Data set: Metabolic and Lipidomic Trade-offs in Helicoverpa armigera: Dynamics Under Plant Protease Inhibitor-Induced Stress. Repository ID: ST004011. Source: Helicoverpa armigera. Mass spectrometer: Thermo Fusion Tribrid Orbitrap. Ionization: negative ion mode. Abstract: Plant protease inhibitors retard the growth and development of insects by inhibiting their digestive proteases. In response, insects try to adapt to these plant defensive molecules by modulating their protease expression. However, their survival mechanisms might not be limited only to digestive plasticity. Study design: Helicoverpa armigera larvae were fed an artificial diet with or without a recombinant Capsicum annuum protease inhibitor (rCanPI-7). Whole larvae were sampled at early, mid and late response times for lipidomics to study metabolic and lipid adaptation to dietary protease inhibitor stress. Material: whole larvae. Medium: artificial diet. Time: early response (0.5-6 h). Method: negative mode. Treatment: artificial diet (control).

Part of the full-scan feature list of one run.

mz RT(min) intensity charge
815.6298 12.91 7.3e4 1
794.6158 12.91 6.5e4 1
793.6011 12.91 4.7e4 -
694.6002 12.91 3.8e4 1
1028.5416 12.91 3.7e4 -
743.6067 12.91 2.6e4 1
636.5936 12.91 2.3e4 -
849.5992 12.91 2.3e4 -
1096.5292 12.91 2.2e4 -
817.5783 12.91 1.8e4 1
1143.5666 12.91 1.8e4 1
824.6186 12.91 1.8e4 1
795.5984 12.91 1.4e4 -
1164.5164 12.91 1.4e4 -
643.5641 12.91 1.0e4 -
862.5988 12.94 2.4e4 -
952.6282 12.94 2.1e4 -
917.5874 12.94 1.6e4 -
631.5084 12.94 1.5e4 -
883.6169 12.94 1.4e4 -
704.5979 12.94 1.1e4 -
1053.5603 12.94 1.1e4 -
1065.5504 12.94 1.0e4 -
627.5613 12.94 9.5e3 -
836.6587 12.97 2.9e4 -
952.7381 12.97 2.5e4 1
949.7289 12.97 2.4e4 -
931.7257 13.00 3.3e4 1
641.5372 13.00 3.0e4 1
848.5960 13.00 2.6e4 -
724.6110 13.00 2.3e4 1
642.5601 13.00 1.8e4 -
812.6182 13.00 1.6e4 1
1046.7413 13.00 9.5e3 -
826.5948 13.03 7.8e4 1
978.7534 13.03 7.4e4 1
994.5988 13.03 7.2e4 1
1062.5864 13.03 5.1e4 1
918.5822 13.03 2.2e4 -
947.7127 13.03 1.6e4 1
986.5702 13.03 1.6e4 1
903.6422 13.03 1.4e4 1
1052.5574 13.03 1.3e4 -
1072.7561 13.03 9.7e3 -
527.3384 13.03 8.9e3 -
1098.5426 13.03 8.9e3 -
835.6550 13.06 5.4e4 -
1004.7693 13.06 4.6e4 1
850.5948 13.06 4.5e4 1
894.5818 13.06 3.4e4 1
1130.5734 13.06 2.4e4 1
962.5685 13.06 2.3e4 1
916.5839 13.06 1.6e4 -
984.5710 13.06 1.4e4 1
473.2830 13.06 1.3e4 -
1198.5605 13.06 1.2e4 -
1054.5581 13.06 1.1e4 -
708.6157 13.09 5.6e4 1
754.6575 13.09 5.5e4 1
941.6164 13.09 2.8e4 1
644.5762 13.09 2.6e4 1
1030.5559 13.09 1.5e4 1
699.5898 13.09 1.4e4 -
563.4662 13.09 1.2e4 -
443.2479 13.09 1.1e4 -
837.6262 13.09 9.0e3 -
800.6185 13.12 6.6e4 -
873.6288 13.12 5.5e4 1
915.6426 13.12 5.5e4 1
698.6319 13.12 3.8e4 1
752.6026 13.12 3.4e4 1
808.6287 13.12 1.7e4 -
868.6057 13.12 1.6e4 -
796.6254 13.12 1.4e4 -
1009.6037 13.12 1.3e4 -
638.6093 13.12 1.2e4 -
678.6049 13.12 8.7e3 -
696.6156 13.15 6.8e4 1
784.6235 13.15 5.6e4 1
718.6130 13.15 3.4e4 -
730.6130 13.15 3.3e4 1
983.6298 13.15 3.2e4 1
701.6056 13.15 2.3e4 -
1051.6177 13.15 1.5e4 -
780.5816 13.15 1.4e4 -
720.6092 13.15 1.2e4 -
745.6322 13.15 1.1e4 -
698.5861 13.15 1.1e4 -
1077.5907 13.15 1.0e4 -
1120.5435 13.15 9.6e3 -
656.5749 13.18 5.3e4 1
686.5868 13.18 1.2e4 -
850.6637 13.18 8.7e3 -
953.6242 13.21 1.4e4 1
829.5529 13.21 1.3e4 -
1119.6050 13.21 1.2e4 -
359.0985 13.21 1.1e4 -
682.6358 13.21 8.8e3 -
962.6078 13.21 8.5e3 -
826.6339 13.24 8.0e4 1
894.6209 13.24 1.7e4 1
982.5971 13.24 1.3e4 1
859.6534 13.24 1.1e4 -
852.6099 13.24 1.1e4 -
768.6729 13.27 2.9e4 1
914.6102 13.27 2.6e4 1
820.6081 13.27 1.9e4 1
765.6255 13.27 1.7e4 1
311.1688 13.27 1.3e4 -
1021.6069 13.27 1.1e4 -
926.7316 13.27 1.1e4 -
842.7874 13.27 8.8e3 -
884.6707 13.27 8.6e3 -
738.6626 13.30 4.1e4 1
658.5920 13.30 3.9e4 1
980.7692 13.30 3.9e4 1
950.7318 13.30 2.2e4 1
923.7125 13.30 2.0e4 1
833.3837 13.30 1.4e4 -
702.5991 13.30 1.1e4 -
650.8689 13.30 9.0e3 -
712.6476 13.33 6.9e4 1
742.6581 13.33 3.9e4 1
897.6319 13.33 3.8e4 1
700.6021 13.33 2.9e4 -
491.3597 13.33 1.6e4 -
514.8934 13.33 1.5e4 -
754.6572 13.36 5.7e4 1
680.6204 13.36 5.2e4 1
309.1708 13.36 4.5e4 -
1006.7849 13.36 2.1e4 1
523.0894 13.36 2.1e4 -
744.6288 13.36 1.6e4 -
965.6190 13.36 1.5e4 -
265.1481 13.36 1.3e4 -
1033.6068 13.36 8.9e3 -
736.6082 13.36 8.8e3 -
236.1055 13.39 2.1e4 -
669.5684 13.39 2.0e4 -
659.5394 13.39 1.8e4 -
740.8471 13.39 1.1e4 -
1101.5940 13.39 8.7e3 -
792.8606 13.42 6.0e4 -
849.6709 13.42 5.7e4 1
453.9263 13.42 4.9e4 1
536.8844 13.42 2.4e4 -
928.8355 13.42 1.9e4 -
917.6584 13.42 1.6e4 1
310.9310 13.42 1.4e4 -
715.8478 13.42 1.1e4 -
455.1020 13.45 4.8e4 -
782.6886 13.45 3.4e4 1
783.6303 13.45 3.3e4 -
468.8968 13.45 2.6e4 -
378.9184 13.45 1.9e4 -
400.9093 13.45 1.7e4 -
310.1741 13.45 9.5e3 -
315.2541 13.45 9.5e3 -
786.6389 13.48 8.5e3 -
819.6602 13.51 4.4e4 1
682.6363 13.51 2.7e4 1
716.8409 13.51 2.6e4 -
446.9060 13.51 1.7e4 -
752.6780 13.51 1.4e4 1
327.2541 13.51 9.1e3 -
851.6776 13.51 8.9e3 -
724.6467 13.54 2.6e4 1
591.0769 13.54 1.1e4 -
714.6174 13.54 9.7e3 -
793.8640 13.54 9.2e3 -
496.9492 13.54 9.1e3 -
694.6360 13.57 6.4e4 1
756.6733 13.57 3.9e4 1
872.6398 13.57 2.0e4 1
828.6499 13.57 1.8e4 -
604.8720 13.57 1.8e4 -
746.6443 13.57 1.5e4 1
785.6462 13.57 1.4e4 -
861.6704 13.57 1.2e4 1
810.6395 13.57 1.1e4 -
873.6711 13.57 9.4e3 -
523.5098 13.59 6.2e4 1
341.1090 13.59 3.9e4 -
726.6629 13.59 1.9e4 1
341.1457 13.59 1.7e4 -
774.7999 13.59 1.5e4 -
840.7901 13.59 1.4e4 -
590.9025 13.59 1.4e4 -
767.6411 13.59 1.4e4 -
885.6830 13.59 1.3e4 1
595.8594 13.59 1.2e4 -
507.8760 13.59 9.8e3 -
648.8532 13.62 4.0e4 -
570.8371 13.62 3.4e4 -
638.8247 13.62 2.5e4 -
772.8029 13.62 2.2e4 -
628.7959 13.62 1.1e4 -
986.7941 13.62 1.1e4 -
312.9729 13.62 1.1e4 -
663.8472 13.62 9.1e3 -
